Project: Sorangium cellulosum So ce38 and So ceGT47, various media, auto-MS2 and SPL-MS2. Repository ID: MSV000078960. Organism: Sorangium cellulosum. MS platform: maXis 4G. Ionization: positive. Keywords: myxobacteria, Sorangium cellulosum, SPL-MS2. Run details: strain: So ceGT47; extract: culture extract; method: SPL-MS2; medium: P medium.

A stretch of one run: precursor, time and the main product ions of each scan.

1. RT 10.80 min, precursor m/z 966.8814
287.162 21
332.221 24
360.215 44
368.293 29
378.225 38
394.308 22
420.288 24
438.300 111
439.286 53
439.299 64
456.310 590
457.313 212
458.316 29
474.321 999
475.323 374
476.327 56

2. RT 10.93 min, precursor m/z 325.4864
219.211 38
236.109 187
237.113 33
237.222 52
250.125 25
266.247 24
308.294 999
309.297 187
310.302 22

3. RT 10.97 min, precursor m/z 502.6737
160.097 999
161.100 99
163.113 39
171.117 38
172.097 51
173.132 43
175.148 28
185.132 32
187.148 71
201.165 40
202.107 132
205.158 41
207.101 36
209.133 39
215.142 53
233.153 44
255.175 28
270.170 113
273.148 32
297.186 30
310.201 39
315.195 30
325.319 61
336.217 35
343.188 70
350.233 38
360.251 49
378.264 540
379.266 130
388.248 65
396.323 29
406.258 384
407.261 90
466.333 37
484.341 174
485.343 86

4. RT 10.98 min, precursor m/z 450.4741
216.061 67
235.204 60
278.246 119
279.247 40
309.242 999
310.244 206
350.236 30
378.261 54
406.259 62

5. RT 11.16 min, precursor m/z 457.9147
199.153 919
396.323 919
415.347 822
431.280 902
439.281 999

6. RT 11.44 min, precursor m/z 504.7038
160.098 999
161.100 115
172.096 96
177.128 64
187.108 71
199.149 68
202.106 120
203.180 83
205.162 67
209.045 68
211.148 62
215.147 62
217.126 61
221.081 65
224.097 75
239.178 74
244.183 78
261.229 69
262.302 68
270.172 93
287.164 69
313.254 100
350.229 93
398.340 96
400.318 71
441.300 88
444.346 69
459.313 70
473.290 67
486.356 204
487.359 84
491.301 64

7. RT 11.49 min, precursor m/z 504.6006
160.096 999
202.109 177
305.084 169
378.261 216
441.293 224
452.275 179
459.311 164
486.354 489
487.365 174

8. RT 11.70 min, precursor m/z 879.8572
216.064 21
299.257 999
299.363 27
300.260 237
440.275 263
441.282 59
518.277 20
518.381 50
776.435 22
866.837 23

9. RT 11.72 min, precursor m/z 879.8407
216.064 31
229.151 27
268.264 27
280.262 30
299.257 999
299.331 36
300.261 193
433.293 27
440.276 350
441.281 94
449.698 29
452.275 27
518.383 130
519.387 48
548.358 33
614.344 28
632.359 24
650.365 27
675.646 24
698.563 30
748.425 31

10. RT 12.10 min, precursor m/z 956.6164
306.278 23
325.273 36
337.273 999
338.276 251
339.281 37
478.292 274
479.296 76

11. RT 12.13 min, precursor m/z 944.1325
216.060 38
294.277 43
325.273 999
326.277 266
337.273 367
338.278 100
466.292 250
467.295 139
478.292 71
750.180 32
936.514 29

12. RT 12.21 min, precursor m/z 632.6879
222.094 126
249.118 55
250.126 999
251.130 180
252.124 50
262.125 50
276.141 38
278.120 310
279.125 65
296.131 58
304.135 46
320.132 44
340.174 58
352.174 45
354.189 40
366.188 37
384.195 38
396.198 87
397.202 37
414.211 83
424.193 152
432.219 48
436.232 38
442.203 138
443.206 76
460.214 206
478.223 37
542.307 70
560.317 89
561.326 63
578.328 118
579.332 60
596.340 256
597.341 127
614.348 156
615.352 65

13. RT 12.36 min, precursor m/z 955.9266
216.063 28
263.236 22
306.279 38
337.273 453
338.276 106
339.279 26
417.240 42
460.281 208
461.285 43
462.286 21
466.293 21
478.292 999
479.295 270
480.298 52

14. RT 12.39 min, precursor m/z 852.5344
294.280 97
325.273 999
326.276 191
327.279 65
337.272 86
405.238 227
448.281 164
449.282 106
460.283 53
466.291 819
467.294 287
468.298 60
478.297 57
614.360 47

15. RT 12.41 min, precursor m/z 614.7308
248.110 32
250.126 999
251.129 185
252.122 71
266.120 79
267.125 35
268.135 108
278.121 268
279.124 37
296.132 47
354.187 145
358.182 54
372.198 130
373.201 39
382.182 40
384.200 52
396.198 103
397.202 32
400.193 34
414.209 107
424.194 55
436.230 34
442.204 106
443.207 32
454.239 45
460.214 211
461.217 76
472.249 37
542.306 40
560.316 112
561.321 32
578.329 246
579.331 105
596.339 421
597.343 185
598.341 56

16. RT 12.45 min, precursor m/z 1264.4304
250.126 45
278.119 26
460.214 46
560.318 29
578.329 101
579.331 44
596.340 717
597.343 273
598.342 74
614.351 999
615.353 391
616.353 114
617.352 27

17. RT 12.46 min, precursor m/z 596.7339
166.129 95
222.094 112
250.125 999
251.129 217
252.124 108
266.120 209
276.138 70
278.120 229
279.124 126
296.131 88
354.188 225
372.197 118
373.201 77
396.197 152
414.206 90
442.200 151
460.215 112
461.216 66
578.330 327
579.332 195

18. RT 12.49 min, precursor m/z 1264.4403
250.125 42
460.213 36
483.268 26
560.322 48
578.326 75
579.331 30
596.339 580
597.342 196
598.342 72
614.349 999
615.352 435
616.355 94
617.352 35
632.361 402
633.363 154
634.363 53
815.470 23
965.537 22
1114.631 73
1115.629 69
1221.993 22

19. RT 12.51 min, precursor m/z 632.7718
189.128 36
222.095 40
248.110 35
250.126 999
251.129 167
252.122 39
266.121 50
267.128 36
268.136 97
278.120 236
279.123 53
296.131 43
354.188 142
358.182 38
372.199 157
373.201 46
384.198 52
396.198 85
402.207 36
414.208 73
424.194 70
442.203 146
443.207 44
454.240 46
460.214 205
461.217 76
472.250 38
560.316 83
578.328 220
579.331 107
596.339 392
597.342 206
598.341 44
614.348 345
615.354 106
616.351 43

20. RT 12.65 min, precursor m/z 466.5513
216.062 28
251.236 23
294.278 149
295.282 35
325.273 999
326.276 273
327.278 30

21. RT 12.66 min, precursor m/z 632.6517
189.127 36
250.126 999
251.128 135
252.123 56
262.124 39
266.122 62
268.135 61
278.121 212
279.123 86
325.274 96
326.276 50
354.187 132
372.197 112
373.197 38
384.201 47
396.199 90
397.200 33
400.196 36
414.209 91
415.211 41
424.192 52
442.203 153
443.207 51
454.236 49
460.214 202
461.217 65
472.251 48
560.318 50
578.326 197
579.330 96
596.338 346
597.342 140
598.342 50
614.348 295
615.350 131
616.349 74

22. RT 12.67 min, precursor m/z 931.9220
216.063 32
250.124 21
278.120 23
294.278 44
313.274 29
325.272 530
326.276 120
327.279 24
405.239 65
406.240 26
448.280 229
449.284 40
450.289 22
466.292 999
467.296 289
468.298 62
578.327 37
596.338 24
614.348 29

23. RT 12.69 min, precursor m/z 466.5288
294.279 134
295.281 33
325.273 999
326.276 223
327.279 29

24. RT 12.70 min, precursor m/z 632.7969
161.133 45
250.126 999
251.129 201
252.124 71
266.121 41
268.135 57
278.121 307
279.123 63
287.135 42
296.128 58
325.272 83
354.187 127
355.189 48
358.181 41
372.197 163
384.198 64
396.198 104
414.208 143
415.213 43
424.191 66
432.218 43
442.204 168
443.205 48
444.213 43
454.240 56
460.214 248
461.218 62
560.317 59
561.321 41
578.326 250
579.331 72
596.338 359
597.340 158
614.348 430
615.353 197
616.355 95

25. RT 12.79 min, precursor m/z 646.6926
222.132 45
250.126 999
251.130 161
252.122 48
266.121 95
267.126 52
268.136 73
278.120 157
288.140 50
368.202 102
372.199 51
386.214 134
387.218 43
396.200 43
398.213 53
410.213 108
414.209 42
416.224 48
428.223 121
438.207 54
446.233 42
456.219 97
474.229 180
475.233 68
486.265 52
574.332 81
575.333 47
592.343 241
593.348 120
594.345 65
610.354 346
611.357 159
612.355 46
628.364 240
629.367 72
630.369 51

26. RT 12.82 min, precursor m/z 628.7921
165.128 41
250.125 999
251.129 152
266.118 99
268.136 83
269.137 55
278.122 140
288.142 51
301.142 43
368.206 67
372.200 73
386.213 132
396.192 41
398.218 41
410.212 100
412.226 57
414.204 58
428.225 103
438.210 39
446.237 43
456.215 99
465.262 56
468.256 67
472.272 47
474.231 100
475.231 66
483.271 45
486.266 85
501.318 39
564.341 40
574.332 77
592.343 212
593.345 49
610.353 324
611.357 120
614.349 67

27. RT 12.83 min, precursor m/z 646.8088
165.127 34
250.126 999
251.129 161
252.122 31
266.120 85
267.126 34
268.136 81
278.120 180
279.124 41
368.204 100
369.206 31
372.198 50
386.214 135
396.198 41
398.213 56
410.213 96
412.229 39
414.208 45
416.223 37
428.224 75
438.209 50
456.219 99
468.255 44
474.230 171
475.232 49
486.266 44
556.322 31
574.333 79
575.336 46
592.345 240
593.347 102
610.355 347
611.357 140
612.357 44
628.365 256
629.368 102

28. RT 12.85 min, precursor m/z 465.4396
294.280 55
311.258 999
312.262 224
313.272 60
325.273 111
447.253 77

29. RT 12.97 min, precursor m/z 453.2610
216.062 35
239.236 46
282.280 122
313.274 999
314.276 192
315.280 45
327.160 30

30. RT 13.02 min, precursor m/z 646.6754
236.110 65
250.126 166
251.127 67
264.141 999
265.144 175
266.139 62
280.135 89
282.152 95
292.136 272
293.138 72
310.148 63
368.205 173
369.208 63
386.212 135
387.217 62
396.198 54
398.213 87
410.214 65
414.211 68
416.224 54
428.225 145
454.292 57
456.217 188
474.230 188
475.233 94
486.269 84
556.316 79
574.332 89
575.334 104
592.344 211
593.344 111
610.353 432
611.357 208
628.363 306
629.368 219
630.365 64

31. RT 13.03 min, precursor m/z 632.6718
215.145 42
222.095 89
248.112 46
250.126 999
251.128 169
262.125 59
264.142 76
276.140 47
278.120 272
279.124 52
290.120 45
296.132 70
309.169 49
354.187 139
355.189 52
372.196 64
382.185 59
400.193 41
414.211 44
424.192 85
436.224 52
442.204 175
443.212 62
454.234 47
458.199 40
460.214 235
542.309 52
560.317 65
561.319 66
578.327 145
596.338 188
597.343 76
610.361 67
614.350 170
615.350 76
629.366 46

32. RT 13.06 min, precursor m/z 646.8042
165.127 47
250.126 145
264.141 999
265.144 207
266.140 55
280.137 81
282.152 72
292.136 262
293.142 77
368.204 130
372.198 53
386.214 165
398.213 47
410.212 103
414.208 49
416.225 60
428.224 61
429.229 58
438.210 74
456.218 142
458.224 53
468.257 88
474.229 275
475.232 67
486.265 55
504.277 52
557.329 64
574.336 70
592.343 290
593.347 145
610.353 462
611.357 212
612.356 72
628.365 465
629.367 256
632.357 70

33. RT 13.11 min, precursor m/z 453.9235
155.014 23
197.133 22
282.279 999
283.281 186
284.281 25
299.257 111
300.261 33

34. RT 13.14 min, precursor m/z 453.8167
282.279 999
283.283 182
284.292 41
299.257 346
300.263 91
311.260 37

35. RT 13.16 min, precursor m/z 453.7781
225.159 53
232.094 96
282.279 999
283.283 152
299.258 410
300.261 197
311.259 62
356.186 59

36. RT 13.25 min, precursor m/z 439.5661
171.116 400
173.132 491
183.117 325
185.133 514
187.148 529
189.165 398
195.116 533
197.132 444
199.148 732
200.154 388
201.163 404
207.102 363
207.116 332
209.132 771
211.147 933
213.162 564
215.176 410
221.131 382
223.149 628
225.162 555
237.162 468
239.179 521
251.179 520
253.194 498
263.179 433
265.195 506
267.173 390
273.149 385
287.165 327
293.227 606
297.183 363
307.242 439
315.196 382
335.203 327
353.211 632
421.274 999

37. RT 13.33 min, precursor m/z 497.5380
193.059 38
233.223 44
269.152 39
325.273 999
326.278 264
357.200 38
365.245 101
383.185 62
395.255 50
401.192 470
402.195 162
435.286 68
479.276 47
480.306 98
481.312 81

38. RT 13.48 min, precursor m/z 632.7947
250.126 999
251.129 156
252.123 41
266.120 61
267.128 24
268.136 198
269.139 36
278.120 193
279.123 33
283.206 21
296.131 50
354.187 34
372.199 49
384.198 31
396.198 23
414.209 32
424.193 26
430.202 20
442.203 238
443.206 68
460.214 382
461.218 117
462.214 35
560.317 37
561.321 20
578.328 123
579.331 48
596.340 511
597.343 201
598.341 50
614.350 231
615.353 108
616.351 24

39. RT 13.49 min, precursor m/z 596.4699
250.127 988
268.137 308
278.123 314
281.246 79
283.204 77
296.129 76
298.273 511
299.278 202
319.256 88
354.187 159
372.199 144
389.188 82
414.207 172
430.208 107
442.203 443
444.214 86
460.215 999
461.215 270
560.322 164
561.319 82
578.330 506
579.331 308
580.333 114

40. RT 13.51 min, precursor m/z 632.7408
250.127 999
251.129 160
252.123 35
266.120 61
267.127 24
268.137 216
269.139 33
278.121 196
279.124 39
296.131 43
311.199 23
354.188 29
372.199 49
384.198 25
396.198 26
414.208 36
424.193 29
430.204 21
442.204 223
443.207 61
460.215 410
461.218 114
462.215 24
560.317 35
578.328 112
579.332 52
596.340 529
597.343 211
598.341 57
614.350 261
615.353 105
616.353 26
